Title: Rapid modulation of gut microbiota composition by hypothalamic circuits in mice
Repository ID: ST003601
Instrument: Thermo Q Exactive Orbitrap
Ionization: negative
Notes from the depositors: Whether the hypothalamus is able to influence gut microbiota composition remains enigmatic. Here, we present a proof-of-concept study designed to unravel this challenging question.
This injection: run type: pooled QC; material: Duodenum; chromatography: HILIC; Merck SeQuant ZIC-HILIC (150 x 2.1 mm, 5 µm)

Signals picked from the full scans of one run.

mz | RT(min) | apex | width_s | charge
169.835 | 3.52 | 5.0e4 | 36 | -
203.998 | 3.52 | 4.1e4 | 13 | -
142.925 | 3.52 | 2.0e4 | 20 | -
187.862 | 3.58 | 3.9e5 | 23 | -
189.859 | 3.58 | 2.4e5 | 36 | -
182.996 | 3.58 | 2.2e5 | 118 | -
71.014 | 3.58 | 1.6e5 | 26 | -
214.880 | 3.58 | 1.4e5 | 13 | -
191.856 | 3.58 | 4.2e4 | 23 | -
566.278 | 3.58 | 4.2e4 | 36 | -
492.227 | 3.58 | 4.0e4 | 20 | -
176.003 | 3.58 | 3.6e4 | 16 | -
159.880 | 3.58 | 3.6e4 | 13 | -
123.936 | 3.58 | 2.1e4 | 20 | -
136.864 | 3.63 | 3.1e5 | 65 | -
414.065 | 3.63 | 1.1e5 | 13 | -
378.159 | 3.63 | 1.0e5 | 23 | -
333.029 | 3.63 | 6.6e4 | 23 | -
146.037 | 3.63 | 5.2e4 | 26 | -
73.971 | 3.63 | 2.1e4 | 20 | -
131.047 | 3.69 | 4.6e5 | 10 | -
671.466 | 3.69 | 1.2e5 | 29 | 1
330.024 | 3.69 | 1.2e5 | 13 | -
850.369 | 3.69 | 1.1e5 | 16 | -
228.979 | 3.69 | 7.9e4 | 16 | -
138.861 | 3.69 | 5.9e4 | 59 | -
229.013 | 3.69 | 5.4e4 | 46 | -
393.065 | 3.69 | 5.0e4 | 16 | -
155.875 | 3.69 | 4.8e4 | 46 | -
165.907 | 3.69 | 4.4e4 | 29 | -
485.166 | 3.69 | 4.3e4 | 20 | -
329.147 | 3.69 | 4.1e4 | 13 | -
91.991 | 3.69 | 3.9e4 | 20 | -
187.043 | 3.69 | 3.5e4 | 36 | -
182.981 | 3.74 | 3.6e5 | 85 | -
232.065 | 3.74 | 3.0e5 | 13 | -
150.036 | 3.74 | 1.2e5 | 16 | -
699.499 | 3.74 | 9.5e4 | 46 | -
217.083 | 3.74 | 8.4e4 | 16 | -
280.078 | 3.74 | 6.0e4 | 16 | -
94.973 | 3.74 | 5.2e4 | 55 | -
666.163 | 3.74 | 3.3e4 | 127 | -
68.014 | 3.74 | 3.0e4 | 52 | -
186.042 | 3.74 | 2.6e4 | 33 | -
122.037 | 3.74 | 2.3e4 | 52 | -
453.285 | 3.74 | 1.9e4 | 32 | -
304.097 | 3.80 | 1.8e5 | 19 | -
91.010 | 3.80 | 8.4e4 | 16 | -
340.074 | 3.80 | 7.8e4 | 16 | -
397.096 | 3.80 | 7.8e4 | 19 | -
335.135 | 3.80 | 5.5e4 | 29 | -
367.093 | 3.80 | 5.0e4 | 16 | -
403.161 | 3.80 | 3.1e4 | 13 | -
70.948 | 3.80 | 1.8e4 | 16 | -
258.991 | 3.85 | 1.6e5 | 19 | -
142.052 | 3.85 | 1.3e5 | 13 | -
194.998 | 3.85 | 9.0e4 | 23 | -
80.966 | 3.85 | 5.6e4 | 19 | -
479.149 | 3.85 | 3.9e4 | 19 | -
98.908 | 3.85 | 3.7e4 | 42 | -
497.995 | 3.85 | 3.4e4 | 16 | -
277.507 | 3.85 | 3.2e4 | 29 | -
124.576 | 3.90 | 1.5e5 | 39 | -
183.057 | 3.90 | 6.5e4 | 26 | -
124.826 | 3.90 | 3.5e4 | 29 | -
334.097 | 3.90 | 3.2e4 | 19 | -
229.089 | 3.90 | 3.1e4 | 23 | -
484.273 | 3.96 | 1.3e5 | 26 | 1
394.154 | 3.96 | 6.8e4 | 19 | -
167.998 | 3.96 | 2.3e4 | 32 | -
512.300 | 4.01 | 1.7e5 | 16 | -
329.030 | 4.01 | 1.1e5 | 16 | -
128.070 | 4.01 | 8.1e4 | 16 | -
350.128 | 4.01 | 6.5e4 | 19 | -
182.983 | 4.07 | 4.4e5 | 23 | -
543.278 | 4.07 | 7.9e4 | 19 | -
349.151 | 4.07 | 6.4e4 | 23 | -
226.003 | 4.07 | 5.3e4 | 16 | -
112.992 | 4.12 | 7.9e4 | 16 | -
249.055 | 4.12 | 7.4e4 | 13 | -
135.021 | 4.12 | 5.5e4 | 81 | -
328.152 | 4.12 | 4.3e4 | 23 | -
364.128 | 4.12 | 4.2e4 | 29 | -
113.019 | 4.12 | 2.5e4 | 23 | -
212.003 | 4.17 | 4.7e5 | 13 | -
515.267 | 4.17 | 4.0e5 | 26 | -
176.057 | 4.17 | 2.8e5 | 13 | -
204.089 | 4.17 | 9.5e4 | 16 | -
507.222 | 4.17 | 8.1e4 | 23 | -
183.055 | 4.17 | 6.8e4 | 209 | -
578.229 | 4.17 | 3.8e4 | 26 | -
180.924 | 4.17 | 3.7e4 | 16 | -
129.937 | 4.17 | 3.5e4 | 94 | -
99.927 | 4.17 | 3.5e4 | 85 | -
527.268 | 4.17 | 3.0e4 | 32 | -
166.027 | 4.17 | 2.0e4 | 23 | -
199.038 | 4.23 | 1.2e5 | 13 | -
389.146 | 4.23 | 4.7e4 | 23 | -
769.505 | 4.23 | 4.3e4 | 23 | -
145.016 | 4.23 | 4.2e4 | 55 | -
